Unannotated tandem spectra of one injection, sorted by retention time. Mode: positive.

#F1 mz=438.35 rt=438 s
m/z = 81.0704,93.0703,95.0860,107.0859,109.1015,119.0858,121.1014,123.1170,133.1013,135.1169,147.1169,149.1325,161.1325,175.1482,189.1638,191.1794,201.1638,203.1796
rel. int. = 51,25,100,69,70,46,68,34,53,46,47,33,34,35,50,33,34,72

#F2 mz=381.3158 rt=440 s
m/z = 81.0705,95.0860,107.0860,109.1016,119.0858,121.1015,123.1172,133.1014,135.1170,137.1327,147.1170,149.1327,161.1327,163.1483,175.1484,189.1640,201.1639,203.1796
rel. int. = 67,100,79,56,36,69,33,42,58,31,45,71,75,69,64,63,32,40

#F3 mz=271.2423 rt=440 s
m/z = 81.0706,95.0862,105.0705,107.0861,109.1018,119.0859,121.1016,123.1173,135.1172,147.1171,149.1328,161.1328,163.1485,175.1486,187.1486,201.1642,215.1798,271.2424
rel. int. = 43,58,26,47,58,29,48,33,46,27,35,44,32,31,27,29,41,100

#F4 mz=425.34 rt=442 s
m/z = 81.0704,95.0859,107.0858,109.1015,119.0858,121.1014,123.1170,133.1012,135.1170,137.1326,147.1169,149.1324,161.1324,163.1477,175.1482,189.1638,191.1796,215.1795
rel. int. = 63,100,46,70,30,59,41,36,53,45,34,31,36,25,31,30,28,52

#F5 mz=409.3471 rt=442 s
m/z = 81.0704,95.0860,107.0859,109.1016,119.0858,121.1014,133.1013,135.0806,135.1169,147.1169,149.1326,163.1482,175.1482,177.1639,187.1482,189.1639,203.1796,205.1588
rel. int. = 42,100,64,58,39,57,38,34,38,33,42,43,41,37,41,48,69,33

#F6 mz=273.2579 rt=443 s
m/z = 67.0549,69.0705,81.0704,93.0704,95.0860,107.0859,109.1015,121.1014,123.1171,135.1170,147.1169,149.1326,161.1324,163.1481,175.1482,177.1638,217.1951,273.2575
rel. int. = 20,33,78,35,100,65,83,52,45,50,22,78,24,66,21,28,22,40

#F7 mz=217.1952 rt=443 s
m/z = 67.0549,69.0705,81.0704,83.0862,93.0704,95.0860,105.0703,107.0859,109.1016,119.0858,121.1014,123.1170,133.1014,135.1170,147.1169,161.1325,175.1483,217.1952
rel. int. = 9,11,30,10,18,50,20,37,49,19,58,24,26,43,46,57,16,100

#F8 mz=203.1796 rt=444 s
m/z = 69.0705,81.0705,91.0546,93.0704,95.0860,105.0703,107.0859,109.1015,119.0858,121.1014,123.1170,133.1013,135.1169,147.1169,148.1202,161.1326,175.1481,203.1796
rel. int. = 8,20,5,10,45,17,27,32,23,29,5,39,5,58,5,23,9,100

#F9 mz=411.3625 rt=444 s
m/z = 81.0704,93.0704,95.0860,107.0859,109.1016,119.0858,121.1014,123.1171,133.1013,135.1169,147.1169,149.1326,161.1326,163.1481,175.1482,177.1639,189.1640,203.1796
rel. int. = 50,24,95,59,67,25,71,29,33,52,34,45,26,40,30,100,42,36

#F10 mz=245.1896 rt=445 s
m/z = 81.0703,93.0702,95.0858,107.0857,109.1014,119.0857,121.1012,133.1011,135.1167,147.1167,149.1324,159.1167,161.1325,171.1165,175.1480,185.1325,227.1791,245.1896
rel. int. = 36,32,69,47,39,30,52,40,37,27,70,26,27,38,37,39,100,60

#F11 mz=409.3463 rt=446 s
m/z = 81.0703,95.0857,107.0856,109.1013,119.0855,121.1012,123.1167,133.1010,135.1166,147.1165,149.1323,161.1321,163.1478,175.1478,177.1634,187.1476,189.1634,203.1791
rel. int. = 47,100,57,74,41,65,33,50,51,50,36,37,30,32,29,33,72,39

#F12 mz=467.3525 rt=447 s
m/z = 95.0860,107.0859,119.0859,121.1015,133.1014,135.1169,145.1013,147.1172,149.1326,159.1171,161.1327,173.1330,175.1483,177.1637,187.1483,189.1641,201.1641,407.3304
rel. int. = 41,31,34,45,36,36,36,31,26,27,26,28,100,37,70,50,59,30

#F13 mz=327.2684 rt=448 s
m/z = 67.0548,81.0704,93.0703,95.0859,107.0859,109.1015,119.0857,121.1014,123.1170,133.1012,135.1168,145.1012,147.1167,149.1326,159.1169,161.1325,175.1482,205.1585
rel. int. = 20,31,37,52,79,100,37,87,28,59,27,22,29,21,27,23,42,21

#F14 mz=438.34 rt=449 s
m/z = 81.0704,95.0859,107.0858,109.1015,119.0857,121.1013,123.1169,133.1012,135.1168,137.1325,147.1168,149.1325,159.1168,161.1324,175.1481,189.1637,201.1637,203.1794
rel. int. = 60,100,39,60,39,46,43,42,35,47,37,25,24,32,29,42,45,68

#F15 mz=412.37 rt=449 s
m/z = 81.0705,95.0860,107.0859,109.1016,119.0859,121.1015,123.1171,133.1014,135.1171,147.1170,149.1327,161.1327,163.1483,175.1483,177.1641,189.1640,191.1798,203.1797
rel. int. = 39,100,44,60,26,45,23,29,51,29,33,33,29,47,24,37,22,31

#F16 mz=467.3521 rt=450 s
m/z = 81.0704,93.0704,95.0859,105.0702,107.0860,109.1015,119.0859,121.1014,133.1013,135.1170,145.1012,147.1167,159.1169,173.1323,175.1481,187.1482,189.1640,201.1639
rel. int. = 66,38,100,35,68,61,57,67,53,57,36,48,41,46,91,65,60,54

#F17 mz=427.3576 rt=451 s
m/z = 69.0705,81.0704,95.0859,107.0858,109.1014,119.0857,121.1013,123.1171,133.1013,135.1168,137.1325,147.1168,149.1327,175.1481,177.1638,187.1482,189.1638,215.1796
rel. int. = 29,62,94,69,71,30,92,29,37,82,37,38,31,64,100,33,29,34

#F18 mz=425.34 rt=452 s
m/z = 69.0706,81.0705,93.0703,95.0860,107.0859,109.1016,119.0859,121.1014,123.1171,133.1013,135.1171,137.1326,147.1169,149.1326,159.1171,161.1326,163.1484,175.1481
rel. int. = 29,61,25,100,58,85,34,75,45,41,55,35,36,33,23,36,26,26

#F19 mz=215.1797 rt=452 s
m/z = 69.0706,81.0705,93.0703,95.0861,105.0703,107.0860,109.1018,119.0858,121.1014,131.0858,133.1014,135.1169,145.1013,147.1169,159.1170,173.1327,187.1483,215.1797
rel. int. = 6,7,8,15,11,15,8,15,15,14,12,5,28,6,30,21,9,100

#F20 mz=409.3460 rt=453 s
m/z = 81.0705,95.0861,107.0861,109.1016,119.0860,121.1014,123.1170,133.1013,135.1172,147.1168,149.1325,161.1327,175.1483,177.1636,187.1485,189.1643,201.1637,203.1795
rel. int. = 58,100,64,82,39,74,38,57,49,49,34,39,47,45,52,59,34,30

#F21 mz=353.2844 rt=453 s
m/z = 93.0704,95.0860,107.0860,109.1017,119.0859,121.1016,133.1014,134.1048,135.1171,145.1015,147.1170,159.1172,161.1326,173.1328,175.1485,185.1328,267.2112,353.2851
rel. int. = 6,10,9,13,7,10,100,6,10,13,23,10,6,6,5,5,5,9

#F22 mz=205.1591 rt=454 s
m/z = 69.0706,93.0703,95.0860,107.0859,113.9640,119.0858,121.1014,133.1013,135.1169,145.1013,147.1170,149.0961,161.1326,163.1118,163.1481,164.1153,187.1482,205.1588
rel. int. = 6,5,8,26,10,14,18,5,7,9,6,13,9,100,11,8,9,23

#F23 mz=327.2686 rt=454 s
m/z = 57.0707,67.0549,81.0705,93.0704,95.0860,107.0859,109.1015,119.0859,121.1015,123.1170,133.1013,135.1170,145.1014,147.1169,159.1170,173.1325,175.1483,201.1640
rel. int. = 28,24,36,42,61,84,100,45,97,30,56,31,23,38,29,24,40,23

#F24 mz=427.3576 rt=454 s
m/z = 81.0704,93.0704,95.0859,107.0857,109.1015,119.0857,121.1014,123.1170,133.1012,135.1168,137.1326,147.1170,149.1324,161.1323,175.1477,177.1640,189.1641,191.1795
rel. int. = 63,29,100,54,70,27,72,34,36,64,34,39,40,31,30,48,28,29

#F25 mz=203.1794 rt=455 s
m/z = 55.0549,57.0706,69.0704,81.0704,83.0860,93.0703,95.0859,105.0702,107.0858,109.1015,119.0857,121.1013,133.1012,147.1168,160.1236,161.1325,175.1483,203.1794
rel. int. = 6,8,10,14,6,7,47,27,19,30,47,16,61,77,7,41,9,100

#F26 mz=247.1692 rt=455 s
m/z = 93.0703,95.0859,105.0702,107.0858,109.1015,119.0858,121.1014,131.0857,133.1013,145.1012,147.1167,159.1168,161.1325,173.1325,177.0910,201.1638,202.1672,229.1949
rel. int. = 14,19,13,26,10,36,14,15,60,28,11,38,10,19,43,100,14,9

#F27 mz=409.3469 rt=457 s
m/z = 81.0704,93.0703,95.0859,107.0858,109.1014,119.0857,121.1014,123.1169,133.1013,135.1168,147.1168,149.1324,161.1324,163.1482,187.1478,189.1639,191.1793,201.1634
rel. int. = 65,31,100,59,74,38,64,31,40,57,46,42,50,33,36,53,31,38

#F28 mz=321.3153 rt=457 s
m/z = 55.0550,57.0706,67.0549,69.0705,71.0861,81.0704,83.0860,85.1017,93.0703,95.0859,97.1016,107.0858,109.1015,111.1171,121.1013,123.1170,135.1169,149.1324
rel. int. = 40,44,38,100,22,63,86,14,16,77,69,20,45,27,36,22,30,15

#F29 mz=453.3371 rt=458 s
m/z = 81.0705,95.0861,107.0860,109.1017,119.0859,121.1016,133.1015,135.1172,147.1171,158.9953,159.1171,173.1327,175.1485,187.1485,189.1646,201.1639,407.3322,453.3374
rel. int. = 60,61,45,39,47,100,57,38,30,26,38,32,48,38,31,32,83,47

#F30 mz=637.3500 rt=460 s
m/z = 245.0840,255.0530,303.0880,309.0996,522.2281,523.2290,536.2402,537.2506,538.2576,539.2628,553.2822,554.2861,555.2676,571.2928,572.2970,573.3089,574.3129,613.3344
rel. int. = 5,6,8,6,56,14,14,75,56,11,100,23,16,94,19,56,12,10

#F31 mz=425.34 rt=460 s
m/z = 69.0706,81.0706,95.0861,107.0860,109.1017,119.0860,121.1016,123.1172,133.1014,135.1170,137.1328,147.1172,149.1327,161.1327,175.1483,191.1798,203.1797,217.1953
rel. int. = 24,58,100,39,65,27,50,38,25,50,47,28,31,30,18,39,18,28

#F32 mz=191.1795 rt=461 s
m/z = 55.0550,57.0707,69.0705,79.0549,81.0705,83.0861,93.0703,95.0860,97.1016,107.0859,109.1015,121.1014,123.1171,135.1169,136.1203,149.0826,149.1325,191.1795
rel. int. = 9,6,35,7,19,21,30,81,13,59,52,89,7,82,7,7,22,100

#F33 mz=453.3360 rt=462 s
m/z = 81.0704,93.0703,95.0859,107.0857,109.1014,119.0857,121.1013,133.1012,135.1167,147.1169,149.1324,159.1165,173.1322,175.1478,187.1481,189.1634,435.3253,453.3382
rel. int. = 55,35,100,62,78,47,71,52,62,49,41,39,38,44,35,50,54,69

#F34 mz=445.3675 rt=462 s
m/z = 57.0706,69.0705,71.0861,81.0704,83.0860,93.0704,95.0859,97.1016,107.0858,109.1015,121.1014,123.1170,135.1167,173.0963,175.1117,191.1066,287.2003,409.3461
rel. int. = 35,45,36,66,33,28,65,25,53,65,32,30,24,49,61,100,58,33

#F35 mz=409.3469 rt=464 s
m/z = 81.0704,95.0859,107.0858,109.1014,119.0857,121.1013,123.1169,133.1012,135.1169,147.1168,149.1325,161.1324,163.1482,175.1480,187.1479,189.1638,201.1635,203.1793
rel. int. = 48,100,48,73,32,55,32,31,47,32,42,37,32,49,29,31,30,29

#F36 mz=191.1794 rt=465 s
m/z = 55.0549,69.0705,79.0547,81.0704,83.0860,93.0703,95.0859,96.0892,97.1016,107.0858,109.1014,121.1014,122.1048,123.1169,135.1169,136.1201,149.1325,191.1794
rel. int. = 7,24,3,11,14,17,64,3,10,34,33,70,5,6,58,4,15,100

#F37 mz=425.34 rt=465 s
m/z = 81.0704,93.0703,95.0859,107.0859,109.1014,119.0859,121.1014,123.1170,133.1012,135.1168,147.1168,149.1325,159.1168,161.1328,163.1480,175.1482,189.1638,191.1799
rel. int. = 61,32,100,65,70,44,94,39,58,60,45,52,35,49,32,34,30,31

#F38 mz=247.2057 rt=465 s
m/z = 95.0859,107.0858,109.1014,119.0857,121.1014,133.1012,135.1169,145.1011,147.1169,151.1118,159.1169,165.1273,173.1326,189.1637,201.1638,229.1950,230.1987,247.2055
rel. int. = 22,17,22,13,23,23,12,11,12,10,27,9,24,14,10,100,13,52

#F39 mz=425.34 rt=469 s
m/z = 81.0706,93.0704,95.0862,107.0861,109.1018,119.0860,121.1016,123.1172,133.1016,135.1172,137.1328,147.1171,149.1329,161.1328,175.1485,191.1799,201.1646,425.3401
rel. int. = 62,27,100,53,67,36,73,37,44,50,37,38,35,50,32,40,28,31

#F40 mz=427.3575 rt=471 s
m/z = 69.0704,81.0704,83.0860,93.0703,95.0859,105.0702,107.0858,109.1014,119.0856,121.1013,123.1169,133.1012,135.1168,137.1324,147.1167,149.1324,161.1326,163.1481
rel. int. = 26,64,18,20,100,16,39,49,17,33,36,21,68,61,22,22,16,17

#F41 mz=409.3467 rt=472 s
m/z = 69.0704,81.0703,93.0702,95.0858,107.0857,109.1013,119.0856,121.1013,123.1168,133.1011,135.1167,147.1167,149.1325,161.1323,187.1480,189.1637,201.1637,203.1793
rel. int. = 34,62,29,100,60,77,39,61,38,45,51,46,38,40,33,52,30,46

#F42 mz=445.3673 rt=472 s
m/z = 57.0705,69.0704,71.0861,81.0703,83.0860,85.1016,93.0703,95.0858,97.1015,107.0858,109.1014,121.1013,123.1170,133.1012,135.1167,145.1012,147.1167,159.1165
rel. int. = 62,71,68,98,48,46,46,100,39,49,55,43,31,39,49,39,39,30

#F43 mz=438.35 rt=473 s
m/z = 81.0703,93.0702,95.0858,105.0701,107.0857,109.1014,119.0856,121.1012,133.1011,135.1167,145.1010,147.1167,149.1323,159.1167,161.1323,175.1480,189.1636,201.1636
rel. int. = 98,46,88,37,79,68,47,100,73,56,45,56,38,54,45,48,40,55

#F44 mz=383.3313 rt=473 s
m/z = 81.0704,95.0859,99.0808,107.0858,109.1014,121.1012,123.1169,133.1012,135.1168,147.1167,149.1323,161.1325,162.0674,163.1481,175.1482,189.1637,201.1636,205.1585
rel. int. = 60,100,29,58,78,67,40,60,54,41,46,53,47,61,37,35,32,33

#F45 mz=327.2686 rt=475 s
m/z = 57.0706,81.0704,93.0703,95.0859,107.0859,109.1015,119.0857,121.1014,123.1171,133.1013,135.1169,145.1012,147.1169,159.1169,161.1324,163.1117,175.1481,201.1638
rel. int. = 23,36,40,57,79,100,38,83,25,57,33,22,30,30,22,21,36,22

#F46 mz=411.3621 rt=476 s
m/z = 57.0706,69.0704,81.0704,83.0860,93.0703,95.0859,105.0702,107.0858,109.1014,121.1014,123.1170,133.1011,135.1168,145.1010,147.1167,149.1325,159.1169,175.1116
rel. int. = 33,57,85,31,36,100,41,58,60,49,37,36,45,37,41,34,38,32

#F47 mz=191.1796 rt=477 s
m/z = 55.0550,57.0706,69.0706,79.0547,81.0705,83.0861,93.0704,95.0861,96.0894,97.1016,107.0859,109.1016,121.1015,123.1171,135.1170,136.1202,149.1327,191.1797
rel. int. = 8,5,32,6,17,16,24,77,5,12,45,46,85,9,79,6,20,100

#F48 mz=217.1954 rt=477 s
m/z = 64.0690,67.0549,69.0706,81.0705,93.0704,95.0861,105.0703,107.0860,109.1016,119.0860,121.1016,123.1172,133.1014,135.1171,147.1171,161.1328,175.1484,217.1954
rel. int. = 8,9,12,32,15,47,19,37,45,18,45,19,25,32,40,54,16,100

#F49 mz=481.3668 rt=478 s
m/z = 69.0705,81.0705,95.0860,107.0860,109.1016,121.1013,133.1013,135.1169,175.1481,259.2056,283.2063,409.3472,421.3466,422.3498,439.3572,440.3600,463.3559,481.3672
rel. int. = 15,15,49,19,23,21,18,27,17,31,22,35,100,24,69,13,44,96

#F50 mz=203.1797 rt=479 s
m/z = 64.0818,67.0549,69.0705,81.0704,93.0703,95.0860,105.0702,107.0859,109.1015,119.0858,121.1015,123.1171,133.1013,147.1169,161.0824,161.1327,175.1480,203.1796
rel. int. = 7,4,9,28,14,59,17,40,37,19,18,6,26,56,7,19,10,100

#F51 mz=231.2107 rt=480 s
m/z = 69.0705,81.0704,93.0703,95.0859,107.0859,109.1015,119.0858,121.1014,123.1170,133.1012,135.1169,137.1326,147.1169,149.1325,161.1325,175.1482,189.1637,231.2107
rel. int. = 14,16,12,46,26,34,11,32,39,15,45,11,55,22,25,26,15,100

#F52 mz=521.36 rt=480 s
m/z = 64.0453,460.3268,461.3387,462.3418,479.3489,521.3594
rel. int. = 3,6,100,21,5,7

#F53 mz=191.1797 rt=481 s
m/z = 55.0550,69.0706,81.0704,83.0861,93.0704,95.0860,97.1018,107.0859,109.1016,121.1015,123.1172,132.0570,135.1170,136.1204,149.0822,149.1326,173.1326,191.1796
rel. int. = 12,41,28,20,34,100,20,77,66,95,12,12,96,9,10,31,9,85

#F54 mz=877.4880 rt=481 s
m/z = 201.0160,215.0678,311.2944,453.1158,454.1194
rel. int. = 19,5,5,100,14

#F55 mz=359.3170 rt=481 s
m/z = 55.0551,57.0344,57.0708,67.0551,69.0708,71.0864,81.0707,83.0863,85.1020,89.0604,95.0863,97.1019,99.1174,109.1018,111.1175,121.1017,123.1174,341.3065
rel. int. = 11,6,100,18,16,82,34,21,48,4,51,20,3,23,6,3,12,3

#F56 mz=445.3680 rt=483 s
m/z = 57.0706,69.0705,71.0862,81.0704,83.0860,85.1017,95.0860,97.1016,105.0703,107.0858,109.1016,119.0857,121.1015,123.1170,133.1013,135.1170,147.1169,149.1326
rel. int. = 57,79,53,73,49,38,100,45,35,64,59,36,53,36,38,39,37,34

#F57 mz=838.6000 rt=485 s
m/z = 837.5905,838.5939
rel. int. = 100,96

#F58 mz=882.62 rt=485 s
m/z = 95.0859,882.6180
rel. int. = 1,100

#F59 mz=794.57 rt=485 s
m/z = 793.5648,794.5681
rel. int. = 100,84

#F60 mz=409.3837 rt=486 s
m/z = 69.0705,81.0704,95.0860,107.0859,109.1015,119.0857,121.1014,123.1170,133.1013,135.1169,137.1326,147.1169,149.1326,161.1326,163.1481,189.1639,203.1795,229.1951
rel. int. = 16,53,100,27,74,14,46,39,18,29,63,15,21,17,21,17,14,24

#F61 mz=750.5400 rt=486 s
m/z = 749.5378,750.5415
rel. int. = 96,100

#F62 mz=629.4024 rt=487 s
m/z = 60.0544,74.0685,89.0600,109.1011,209.1540,232.0264,304.7299,398.6785,400.0724,416.4323,629.4018
rel. int. = 2,2,4,3,2,2,2,2,2,2,100

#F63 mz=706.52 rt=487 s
m/z = 705.5120,706.5154
rel. int. = 100,82

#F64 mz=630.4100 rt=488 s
m/z = 57.0707,65.9422,65.9461,65.9522,67.0547,81.0704,89.0601,93.0706,95.0861,106.0913,106.8579,109.1018,125.0967,414.1522,630.4056
rel. int. = 5,4,7,5,4,4,7,3,5,3,3,4,3,4,100

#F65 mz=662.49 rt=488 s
m/z = 661.4861,662.4896
rel. int. = 100,77

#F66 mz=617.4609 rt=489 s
m/z = 617.4601
rel. int. = 100

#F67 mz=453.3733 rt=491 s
m/z = 69.0706,81.0705,95.0860,107.0860,109.1016,121.1015,123.1171,135.1171,137.1327,149.1327,173.1327,175.1484,187.1483,201.1640,213.1641,215.1797,243.2109,393.3519
rel. int. = 13,69,100,15,39,17,37,12,86,12,15,13,13,16,18,16,15,20

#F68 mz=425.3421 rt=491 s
m/z = 81.0703,95.0859,107.0858,109.1014,119.0857,121.1013,123.1170,133.1012,135.1168,149.0960,149.1323,175.1481,177.1639,189.1636,219.1740,273.2206,407.3308,425.3410
rel. int. = 19,100,14,33,17,30,13,16,22,14,16,31,26,13,15,18,34,71

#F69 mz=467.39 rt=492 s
m/z = 81.0703,93.0703,95.0860,107.0858,109.1016,119.0858,121.1013,133.1013,135.1168,147.1168,149.1326,159.1168,161.1324,175.1481,187.1481,189.1638,201.1639,295.2421
rel. int. = 81,49,85,69,65,44,100,57,64,53,62,53,47,98,86,64,62,88

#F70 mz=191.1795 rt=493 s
m/z = 55.0549,69.0705,81.0704,83.0861,93.0703,95.0859,97.1015,107.0858,109.1015,110.0718,121.1013,122.1048,123.1171,135.1169,136.1199,149.0822,149.1324,191.1794
rel. int. = 5,17,9,10,15,56,7,28,27,3,54,3,5,48,4,7,12,100

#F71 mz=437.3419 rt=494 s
m/z = 81.0704,89.0601,95.0858,107.0857,109.1013,121.1014,123.1169,133.1012,135.1167,159.1167,173.1324,175.1118,185.1324,191.1431,213.1272,259.2059,419.3300,437.3411
rel. int. = 20,34,44,26,25,36,22,40,19,39,39,20,24,24,47,20,57,100

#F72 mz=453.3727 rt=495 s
m/z = 64.0282,69.0704,81.0703,95.0859,107.0855,109.1013,121.1013,123.1168,135.1170,137.1324,173.1321,175.1479,187.1476,201.1633,213.1631,215.1794,243.2099,393.3513
rel. int. = 17,16,63,100,18,42,19,36,17,88,17,17,16,20,15,17,15,16

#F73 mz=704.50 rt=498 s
m/z = 419.2250,420.2344,704.4995
rel. int. = 4,1,100

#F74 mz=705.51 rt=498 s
m/z = 81.0705,419.2262,420.2277,705.5080
rel. int. = 1,1,1,100

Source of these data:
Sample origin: Euphorbiaceae
MS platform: Q-Exactive Plus
Preparation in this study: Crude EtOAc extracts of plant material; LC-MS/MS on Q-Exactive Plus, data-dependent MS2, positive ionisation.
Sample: material: plant crude extract; method: Q-Exactive Plus, ddMS2, positive mode; setting: New Caledonia; extract: ethyl acetate
Study: New Caledonian Euphorbiaceae part2
